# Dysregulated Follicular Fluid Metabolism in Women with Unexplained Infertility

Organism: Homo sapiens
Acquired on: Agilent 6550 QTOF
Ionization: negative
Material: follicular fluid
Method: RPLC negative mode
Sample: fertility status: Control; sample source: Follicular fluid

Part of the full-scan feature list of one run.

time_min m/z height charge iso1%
6.87 519.1852 7.0e2 - -
6.90 464.2913 4.9e3 - -
6.90 308.9882 2.3e3 - -
6.90 225.8399 2.0e3 - -
6.90 485.0771 1.9e3 - -
6.90 481.0626 1.4e3 - -
6.90 212.9938 1.3e3 - -
6.90 128.9922 1.3e3 - -
6.90 193.0814 1.3e3 - -
6.90 489.0927 1.1e3 - -
6.90 561.1704 1.1e3 - -
6.90 573.0059 1.0e3 - -
6.90 532.2883 9.6e2 - -
6.90 461.9972 9.3e2 - -
6.90 383.1815 9.1e2 - -
6.90 325.1932 8.5e2 - -
6.90 397.2640 8.5e2 - -
6.95 278.9826 2.8e3 - -
6.95 248.9881 2.2e3 - -
6.95 470.9990 2.0e3 - -
6.95 581.2822 1.3e3 - -
6.95 283.2566 1.2e3 - -
6.95 328.2082 9.4e2 - -
6.95 567.2266 8.3e2 - -
6.95 522.2494 7.7e2 - -
6.99 280.9856 2.6e3 - -
6.99 411.1783 2.3e3 - -
6.99 488.9992 2.1e3 - -
6.99 260.9896 2.1e3 - -
6.99 172.8356 1.8e3 - -
6.99 163.8365 1.8e3 - -
6.99 256.9823 1.6e3 - -
6.99 269.1260 8.9e2 - -
6.99 336.1702 8.6e2 - -
6.99 514.2617 8.1e2 - -
7.03 509.2639 4.3e3 1 36
7.03 324.9873 3.4e3 - -
7.03 328.9809 3.0e3 - -
7.03 460.2797 2.7e3 - -
7.03 483.0055 2.5e3 - -
